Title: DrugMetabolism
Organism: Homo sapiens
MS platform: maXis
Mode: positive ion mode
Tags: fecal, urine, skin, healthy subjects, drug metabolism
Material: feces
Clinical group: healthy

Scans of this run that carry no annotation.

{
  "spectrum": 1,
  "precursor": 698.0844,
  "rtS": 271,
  "Mz": [698.076,696.420,696.078,694.775,639.430,481.378,467.373,455.178,404.298,402.181,355.219,337.105,333.213,265.160,250.993,247.206,236.116,233.125,188.102,177.113,166.094,133.082],
  "rel": [100,54,18,9,11,9,9,9,10,9,31,18,9,10,11,9,9,12,12,19,17,16]
}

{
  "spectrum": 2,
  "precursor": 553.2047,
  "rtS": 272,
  "Mz": [553.204,551.661,551.564,551.318,550.617,550.374,550.000,433.046,431.169,424.138,388.302,361.124,334.095,333.101,283.192,268.940,199.123,133.082,117.068,107.065,106.042,89.054],
  "rel": [100,13,3,21,2,2,2,2,8,2,4,3,2,3,2,2,2,5,2,2,2,1]
}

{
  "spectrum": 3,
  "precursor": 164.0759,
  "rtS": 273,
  "Mz": [164.077,147.073,106.032,105.029,105.002,81.036],
  "rel": [44,1,20,100,2,1]
}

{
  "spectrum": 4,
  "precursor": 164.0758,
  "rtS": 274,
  "Mz": [164.076,145.058,136.048,135.036,106.033,105.028,91.048],
  "rel": [53,1,1,1,13,100,3]
}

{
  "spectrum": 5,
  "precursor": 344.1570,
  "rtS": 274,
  "Mz": [164.076,163.073,105.028],
  "rel": [10,100,12]
}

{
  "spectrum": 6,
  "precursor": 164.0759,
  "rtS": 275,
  "Mz": [164.077,145.063,106.033,105.029,91.051],
  "rel": [37,1,8,100,1]
}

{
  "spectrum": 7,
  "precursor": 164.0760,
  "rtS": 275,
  "Mz": [164.076,135.041,106.031,105.028],
  "rel": [46,1,6,100]
}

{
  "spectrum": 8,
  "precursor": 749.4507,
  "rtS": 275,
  "Mz": [749.449,747.475,746.968,746.440,738.965,738.454,707.307,365.135,291.234,247.203,232.135,221.140,210.119,177.111,175.098,166.090,165.087,144.075,133.083,121.061,89.054,87.040],
  "rel": [100,12,14,4,1,1,1,1,1,2,1,2,1,4,1,1,1,1,5,1,3,1]
}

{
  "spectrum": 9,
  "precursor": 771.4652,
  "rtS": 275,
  "Mz": [771.461,769.485,768.981,768.458,760.466,738.959,738.455,451.232,445.119,427.104,407.204,365.135,335.256,291.232,247.205,243.151,209.117,177.108,166.089,133.082,124.076,89.052],
  "rel": [100,15,17,5,2,2,1,2,4,5,1,3,2,4,2,2,2,4,2,5,1,3]
}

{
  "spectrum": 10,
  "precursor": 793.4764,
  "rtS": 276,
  "Mz": [793.473,791.498,790.993,790.465,782.987,760.980,727.439,407.214,365.141,311.704,311.199,291.231,289.186,247.202,221.137,210.118,191.108,177.108,166.088,144.075,133.085,89.053],
  "rel": [100,20,16,4,1,4,1,2,3,1,2,3,1,2,4,2,2,2,2,3,3,2]
}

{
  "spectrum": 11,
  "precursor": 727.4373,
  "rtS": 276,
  "Mz": [727.435,725.458,724.957,724.426,716.945,716.440,694.927,694.436,451.234,381.111,291.230,276.151,265.164,247.202,221.135,210.114,199.124,188.102,177.109,166.087,133.081,89.054],
  "rel": [100,15,18,2,1,2,1,2,1,1,2,1,1,1,3,1,1,1,4,2,5,3]
}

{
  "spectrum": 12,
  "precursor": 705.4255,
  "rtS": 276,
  "Mz": [705.421,703.447,702.943,367.143,366.139,365.136],
  "rel": [17,2,2,2,20,100]
}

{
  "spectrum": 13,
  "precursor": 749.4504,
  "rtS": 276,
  "Mz": [749.447,747.473,746.968,746.438,738.947,738.461,717.430,716.943,716.456,495.263,451.233,355.225,243.151,221.139,188.101,177.112,166.088,165.088,144.073,133.082,131.065,89.055],
  "rel": [100,18,16,2,1,1,1,2,1,1,2,1,1,2,1,3,1,1,2,4,2,2]
}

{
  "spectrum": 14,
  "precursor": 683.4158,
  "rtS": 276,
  "Mz": [683.408,681.434,680.925,680.395,672.411,495.257,451.229,366.139,365.137,355.227,338.108,337.106,291.232,265.164,247.204,243.152,221.137,177.111,166.089,165.090,133.082,121.058],
  "rel": [100,6,11,3,2,1,1,8,9,1,2,4,2,2,2,2,1,4,2,1,8,1]
}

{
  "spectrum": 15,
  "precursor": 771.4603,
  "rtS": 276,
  "Mz": [771.460,769.481,768.979,768.520,768.443,738.957,738.472,727.466,705.412,427.106,407.205,365.142,276.156,247.207,221.139,188.101,178.110,177.108,166.087,148.079,133.083,89.055],
  "rel": [100,13,10,2,2,2,2,1,2,2,2,2,2,2,2,3,2,5,2,2,4,2]
}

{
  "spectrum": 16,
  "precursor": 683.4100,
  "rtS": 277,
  "Mz": [683.409,681.431,680.930,680.398,672.923,672.418,650.905,367.144,366.140,365.137,338.106,337.106,291.232,265.161,247.204,221.138,210.118,199.123,177.110,166.086,133.083,89.054],
  "rel": [100,9,15,2,1,2,1,1,5,7,2,2,1,1,1,2,2,1,4,1,4,3]
}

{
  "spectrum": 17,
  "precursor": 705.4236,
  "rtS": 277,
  "Mz": [705.421,703.446,702.941,702.412,694.427,672.419,367.142,366.140,365.137,291.229,247.200,221.137,177.108,166.088,165.090,133.084,89.053],
  "rel": [97,7,9,3,3,1,2,21,100,2,1,1,2,2,1,4,2]
}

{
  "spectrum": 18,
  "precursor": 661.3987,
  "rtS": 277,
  "Mz": [661.395,659.422,658.916,658.382,650.900,650.404,365.135,291.231,247.205,243.150,232.126,221.136,188.099,177.109,175.095,166.084,155.098,144.071,133.082,127.145,121.061,89.053],
  "rel": [100,8,9,1,1,1,6,3,2,1,1,2,1,4,1,1,3,1,5,1,2,4]
}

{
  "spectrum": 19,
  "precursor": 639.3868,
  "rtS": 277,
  "Mz": [639.384,637.413,636.903,636.380,628.893,628.389,565.826,366.141,343.225,291.232,247.203,221.139,199.122,177.111,175.096,166.090,155.094,147.074,133.082,127.144,124.077,89.055],
  "rel": [100,7,5,3,2,1,1,1,1,2,2,1,2,3,1,1,2,1,6,1,2,3]
}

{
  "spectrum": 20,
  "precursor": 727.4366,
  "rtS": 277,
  "Mz": [727.435,725.458,725.334,724.957,724.420,595.323,451.220,419.219,289.692,265.158,247.203,221.138,219.122,210.119,188.101,177.107,155.096,144.075,134.090,133.081,89.055,87.039],
  "rel": [100,12,3,15,2,1,1,1,1,1,3,4,1,2,2,4,2,1,1,5,3,2]
}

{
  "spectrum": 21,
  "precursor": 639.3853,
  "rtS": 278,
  "Mz": [639.382,637.406,636.904,636.371,628.901,628.397,606.873,339.155,335.259,291.231,265.165,247.204,243.152,232.133,221.137,199.125,177.111,166.085,155.096,133.081,89.055,85.097],
  "rel": [100,7,8,2,1,2,1,2,1,1,1,1,2,1,2,1,4,1,1,2,2,1]
}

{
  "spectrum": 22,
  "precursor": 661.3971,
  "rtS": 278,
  "Mz": [661.396,659.417,658.914,658.397,650.908,650.409,628.384,451.233,377.235,365.141,292.233,265.165,247.201,243.153,221.135,188.102,177.109,166.088,165.088,144.076,133.083,89.054],
  "rel": [100,7,9,1,1,1,1,1,1,2,1,2,1,2,3,1,2,2,1,1,3,2]
}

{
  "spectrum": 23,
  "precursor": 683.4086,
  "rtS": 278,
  "Mz": [683.408,681.437,680.934,680.404,672.913,650.910,645.237,407.207,366.142,365.134,338.109,337.103,291.231,247.208,221.140,210.110,177.110,175.097,166.088,133.083,89.055,87.038],
  "rel": [100,9,10,2,1,1,1,2,4,5,2,3,2,1,2,2,4,1,2,6,1,2]
}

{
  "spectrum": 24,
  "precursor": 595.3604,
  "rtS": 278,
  "Mz": [595.356,593.378,592.876,592.347,584.878,584.365,451.230,309.189,301.157,291.230,247.204,199.128,180.100,177.110,166.087,165.087,155.097,133.084,127.144,124.077,121.059,89.053],
  "rel": [100,5,4,2,1,2,1,1,1,1,1,1,1,3,1,2,2,4,1,1,1,3]
}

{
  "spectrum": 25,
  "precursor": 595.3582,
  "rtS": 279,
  "Mz": [595.356,593.383,592.875,592.344,584.867,584.369,521.293,451.233,302.155,301.156,291.230,247.204,243.151,221.140,199.124,188.100,180.101,177.110,166.085,133.081,121.059,89.054],
  "rel": [100,5,6,2,1,2,1,1,2,2,2,1,1,1,1,1,1,4,1,4,1,2]
}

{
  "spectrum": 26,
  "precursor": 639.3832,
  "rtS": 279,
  "Mz": [639.383,637.405,636.903,636.378,628.898,628.378,543.301,451.229,293.147,291.230,267.177,243.145,232.126,221.133,210.112,199.126,177.109,164.106,144.072,133.083,121.060,89.056],
  "rel": [100,6,8,2,3,2,1,1,1,2,1,1,1,3,1,1,4,1,2,4,1,2]
}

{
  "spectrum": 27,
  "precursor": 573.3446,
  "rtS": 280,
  "Mz": [573.344,571.344,570.993,570.865,570.656,570.332,570.238,562.358,359.300,333.217,318.231,298.172,291.235,265.168,243.152,188.101,177.112,166.090,165.090,133.079,121.060,89.054],
  "rel": [100,6,2,5,1,3,1,3,2,1,1,1,2,2,1,1,2,1,1,3,2,2]
}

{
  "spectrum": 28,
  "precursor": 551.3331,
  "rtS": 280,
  "Mz": [551.329,549.357,548.829,548.308,540.341,518.831,298.174,254.145,247.204,232.131,221.137,209.111,177.109,166.089,155.095,146.086,144.073,133.079,121.060,119.045,89.053,85.093],
  "rel": [100,2,3,2,3,1,2,1,2,1,2,2,4,1,2,2,1,4,2,1,2,1]
}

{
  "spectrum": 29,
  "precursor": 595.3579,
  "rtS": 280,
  "Mz": [595.356,593.369,592.878,592.335,585.331,584.358,451.233,399.290,304.175,303.174,302.156,301.154,291.227,281.205,254.141,247.206,225.133,199.119,180.101,177.110,133.081,89.056],
  "rel": [100,4,5,4,1,2,2,2,2,4,7,5,2,2,3,3,2,2,3,3,2,2]
}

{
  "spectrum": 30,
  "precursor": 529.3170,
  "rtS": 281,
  "Mz": [529.318,527.323,526.977,526.650,526.310,518.831,488.836,471.297,466.271,455.263,451.278,383.298,349.271,339.292,247.206,227.197,227.132,210.118,183.173,149.062,133.079,127.145],
  "rel": [100,4,6,3,2,2,2,2,2,2,2,2,2,2,3,2,2,5,2,2,5,2]
}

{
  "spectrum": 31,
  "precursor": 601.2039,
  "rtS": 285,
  "Mz": [601.204,599.355,599.212,598.389,598.321,586.219,584.446,583.444,550.633,539.427,479.166,382.102,381.092,338.112,309.206,235.085,233.076,221.138,210.110,195.128,113.130,89.055],
  "rel": [100,3,1,2,1,1,1,2,1,3,5,2,7,1,1,1,6,1,1,1,1,2]
}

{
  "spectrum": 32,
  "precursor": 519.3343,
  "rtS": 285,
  "Mz": [519.334,517.825,517.371,517.304,516.854,516.317,508.341,474.106,413.745,276.155,271.041,221.138,177.117,166.089,144.073,133.082],
  "rel": [65,1,100,2,3,3,1,1,1,2,1,1,2,1,2,6]
}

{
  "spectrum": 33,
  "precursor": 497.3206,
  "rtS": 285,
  "Mz": [497.320,495.397,495.343,495.275,494.309,486.321,437.230,402.939,395.255,283.167,271.225,254.153,199.128,188.102,177.109,175.095,169.193,144.073,133.083,127.144,99.112,89.054],
  "rel": [100,3,2,2,4,4,3,2,2,3,2,2,2,2,4,3,3,4,7,2,3,7]
}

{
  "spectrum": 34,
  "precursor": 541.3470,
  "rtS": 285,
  "Mz": [541.348,539.410,539.347,538.833,530.852,530.371,439.238,419.220,417.716,342.161,333.180,327.202,276.154,266.166,265.164,257.191,251.124,227.243,221.141,155.104,133.081,89.052],
  "rel": [100,4,4,2,5,2,2,2,2,2,2,3,2,2,2,2,2,2,3,2,4,2]
}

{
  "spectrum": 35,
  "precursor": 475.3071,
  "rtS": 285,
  "Mz": [475.306,473.346,472.804,472.324,465.501,463.125,459.316,455.311,448.071,381.364,373.213,340.273,254.143,177.103,165.088,155.100,133.083],
  "rel": [62,100,2,1,1,1,1,1,1,1,1,1,1,1,5,1,2]
}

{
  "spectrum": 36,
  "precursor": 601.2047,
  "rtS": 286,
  "Mz": [601.204,583.434,499.284,480.166,479.168,381.097,365.145,297.228,285.264,284.267,283.263,266.255,265.251,247.241,233.079,227.200,221.133,199.168,195.182,185.149,143.143,113.131],
  "rel": [100,1,1,2,5,3,1,1,1,9,37,4,9,3,4,1,1,2,2,2,1,1]
}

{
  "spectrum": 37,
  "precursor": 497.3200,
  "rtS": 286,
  "Mz": [497.321,495.397,494.809,494.304,486.332,481.313,395.230,328.214,323.236,301.720,239.161,238.999,221.141,177.107,169.189,163.069,144.074,133.081,114.132,89.055,85.095,80.048],
  "rel": [100,2,1,2,2,1,2,2,1,1,1,1,3,2,1,1,2,1,1,5,2,1]
}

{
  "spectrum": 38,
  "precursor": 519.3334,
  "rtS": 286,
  "Mz": [519.334,517.372,517.225,516.851,516.531,516.329,515.028,508.840,346.125,225.115,221.132,184.076,178.114,177.107,166.089,155.096,151.103,144.071,133.083,89.053,86.098,85.095],
  "rel": [100,83,1,3,2,2,1,1,1,1,2,1,1,1,3,1,1,2,5,2,1,3]
}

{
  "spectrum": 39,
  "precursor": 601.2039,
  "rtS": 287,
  "Mz": [601.203,564.365,520.625,479.162,381.093,381.032,319.222,285.273,284.265,283.262,265.251,247.244,241.215,233.075,227.199,209.191,199.168,171.133,164.150,157.118,143.141,135.113],
  "rel": [100,1,1,3,9,2,1,2,13,39,9,3,1,3,2,2,2,2,1,1,1,2]
}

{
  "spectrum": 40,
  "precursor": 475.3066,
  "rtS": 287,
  "Mz": [475.306,473.346,472.796,472.300,465.321,464.305,441.345,425.034,384.744,357.234,355.220,355.195,254.141,243.150,223.152,221.228,221.132,178.117,177.114,134.087,133.082,89.054],
  "rel": [100,53,2,1,1,2,1,1,1,1,1,1,1,1,1,1,1,1,1,1,3,2]
}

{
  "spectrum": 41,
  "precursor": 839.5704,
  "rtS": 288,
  "Mz": [839.571,836.619,835.610,821.987,818.673,768.610,751.505,608.887,497.369,453.809,408.174,222.146,134.084,91.053],
  "rel": [100,1,2,1,1,1,1,1,1,1,1,1,1,1]
}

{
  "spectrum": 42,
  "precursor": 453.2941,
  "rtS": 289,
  "Mz": [453.294,450.811,450.281,442.317,435.968,407.113,377.213,359.143,339.158,323.225,296.861,285.148,205.046,199.126,177.113,177.100,155.101,137.061,133.085,127.144,113.127,89.054],
  "rel": [100,3,1,1,1,1,1,1,1,1,1,1,1,1,2,1,1,1,2,1,2,3]
}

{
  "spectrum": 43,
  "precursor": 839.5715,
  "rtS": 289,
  "Mz": [839.571,837.570,837.313,836.620,835.616,834.619,820.574,818.563,774.509,734.306,707.483,597.753,595.949,408.879,221.134,83.081],
  "rel": [100,1,1,2,4,1,1,1,1,1,1,1,1,1,1,1]
}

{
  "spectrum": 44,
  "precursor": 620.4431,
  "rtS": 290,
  "Mz": [620.443,540.004,477.986],
  "rel": [100,5,3]
}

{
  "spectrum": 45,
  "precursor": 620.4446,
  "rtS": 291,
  "Mz": [620.443,540.004,475.997],
  "rel": [100,4,2]
}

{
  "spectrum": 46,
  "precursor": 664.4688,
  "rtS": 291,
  "Mz": [664.468,663.465,663.344],
  "rel": [37,100,1]
}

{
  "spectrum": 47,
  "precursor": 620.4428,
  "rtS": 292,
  "Mz": [620.443,558.014,540.007,477.986,321.239],
  "rel": [100,2,4,2,2]
}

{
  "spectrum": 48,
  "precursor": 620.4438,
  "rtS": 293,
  "Mz": [620.443,558.015,540.005,413.967],
  "rel": [100,2,3,2]
}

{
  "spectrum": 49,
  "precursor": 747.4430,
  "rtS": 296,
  "Mz": [447.237,446.236,445.233,389.173,358.281,357.279,315.097,259.033],
  "rel": [4,26,100,5,2,14,1,1]
}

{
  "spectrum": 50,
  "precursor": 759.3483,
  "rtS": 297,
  "Mz": [757.462,756.466,755.451,710.388,709.140,479.239,463.311,447.238,447.201,446.234,445.232,445.146,444.716,385.178,383.205,371.162,352.250,337.074,311.249,259.034,229.140,150.058],
  "rel": [4,14,13,2,2,2,2,10,2,22,100,2,2,12,2,2,2,2,2,4,2,2]
}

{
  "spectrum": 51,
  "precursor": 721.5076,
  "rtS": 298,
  "Mz": [721.508,718.430,663.339,656.864,602.422,529.306,522.852,447.235,365.803,365.265,365.138,365.115,363.191,354.172,322.251,321.039,317.158,316.186,265.013,246.104,235.133,127.145],
  "rel": [100,3,1,1,2,1,2,1,1,3,2,1,1,1,2,2,2,2,2,2,2,2]
}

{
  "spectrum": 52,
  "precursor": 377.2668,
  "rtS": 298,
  "Mz": [377.267,375.251,375.183,345.250,319.128,274.212,265.037,224.136,217.194,196.132,195.122,178.102,177.102,174.945,173.129,149.054,141.156,133.083,113.130,99.109,89.054,85.096],
  "rel": [100,2,2,2,2,3,2,2,2,4,32,2,2,2,2,4,3,7,3,2,8,2]
}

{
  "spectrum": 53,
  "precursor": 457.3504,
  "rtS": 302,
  "Mz": [457.350,455.353,455.270,454.861,454.786,442.349,355.110,318.097,303.230,299.144,260.085,255.148,248.196,248.174,229.165,217.193,208.169,207.171,201.154,181.161,157.081,145.101],
  "rel": [100,10,1,1,1,1,1,1,1,1,1,1,1,1,2,1,2,3,1,2,1,1]
}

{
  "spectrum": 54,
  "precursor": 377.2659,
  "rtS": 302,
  "Mz": [377.268,356.031,341.208,335.185,331.174,319.275,317.177,236.990,213.055,195.121,158.999,133.085,131.062,122.101,109.087,105.029,96.083],
  "rel": [100,5,5,24,6,7,10,7,5,32,5,9,5,9,7,5,6]
}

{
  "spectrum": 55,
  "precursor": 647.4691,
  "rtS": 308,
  "Mz": [647.474,645.460,645.402,645.364,644.444,644.397,602.857,544.131,507.308,487.326,484.396,475.104,447.334,387.227,338.252,337.104,334.280,331.036,287.197,277.217,253.198,217.106],
  "rel": [100,4,7,4,6,4,3,4,4,4,4,4,3,6,3,75,4,4,4,4,3,3]
}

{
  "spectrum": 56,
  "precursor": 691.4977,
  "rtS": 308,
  "Mz": [691.495,689.503,689.447,689.379,618.464,616.353,520.020,507.302,443.247,395.360,377.198,369.178,365.136,337.108,333.151,312.028,302.035,265.134,217.104,216.116,165.090,133.078],
  "rel": [100,6,7,5,7,5,5,4,4,10,6,4,6,4,4,5,4,5,4,4,5,4]
}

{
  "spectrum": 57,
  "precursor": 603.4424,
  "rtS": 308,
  "Mz": [603.445,601.450,601.387,567.414,547.028,544.058,506.415,502.344,492.285,491.335,463.199,352.235,295.150,283.207,277.173,230.047,224.173,209.075,173.125,172.121,171.063,167.100],
  "rel": [100,9,5,5,5,5,5,8,7,11,6,5,6,5,5,6,5,6,6,6,5,5]
}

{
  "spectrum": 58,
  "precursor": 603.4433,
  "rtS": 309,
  "Mz": [603.443,601.119,600.407,583.402,565.262,499.221,461.267,410.363,345.200,335.056,299.179,293.089,286.349,235.133,179.176,170.107,159.106,151.094,149.068,147.113,121.096,116.058],
  "rel": [100,4,4,4,3,3,3,3,3,3,4,5,4,4,3,3,4,3,3,4,4,4]
}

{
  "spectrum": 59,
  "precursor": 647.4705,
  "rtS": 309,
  "Mz": [647.469,645.904,645.658,645.493,645.446,645.417,643.999,643.945,627.499,623.729,461.199,435.326,428.275,365.127,351.255,338.104,337.105,336.284,327.249,324.222,308.215,133.981],
  "rel": [100,4,3,7,8,6,7,4,4,4,3,4,4,4,4,10,36,4,4,3,5,5]
}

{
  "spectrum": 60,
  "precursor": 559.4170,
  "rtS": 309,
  "Mz": [559.409,557.368,557.283,557.103,556.355,525.286,518.998,503.435,499.284,497.168,454.166,427.133,381.326,374.270,324.286,320.237,279.236,245.220,207.138,159.112,149.056,138.056],
  "rel": [100,14,5,7,4,5,6,5,7,5,4,5,6,5,4,4,5,5,4,4,10,5]
}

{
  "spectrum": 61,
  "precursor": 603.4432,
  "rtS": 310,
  "Mz": [603.445,601.890,601.382,600.425,592.467,570.169,541.303,436.148,409.342,400.326,377.136,365.151,364.248,357.272,349.257,345.764,298.193,277.203,254.818,219.141,123.112,113.069],
  "rel": [100,5,7,6,4,3,3,5,6,4,3,6,3,8,5,4,4,4,3,4,4,5]
}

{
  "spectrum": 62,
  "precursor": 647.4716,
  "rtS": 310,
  "Mz": [647.470,645.899,645.348,644.423,617.503,614.186,519.415,495.261,495.155,487.029,397.270,395.313,361.013,351.204,349.190,343.161,337.105,307.159,305.098,262.146,165.123,99.076],
  "rel": [100,6,5,11,5,5,6,6,6,8,5,5,5,5,7,5,64,5,5,5,5,6]
}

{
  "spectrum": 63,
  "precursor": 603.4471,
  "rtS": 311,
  "Mz": [603.445,601.487,601.383,601.345,601.275,600.414,583.423,579.897,540.378,508.340,466.345,461.250,459.267,409.342,339.159,275.221,270.171,266.204,231.119,221.153,213.126,95.080],
  "rel": [100,4,4,5,9,6,8,4,4,12,5,5,4,4,5,5,6,4,4,6,4,5]
}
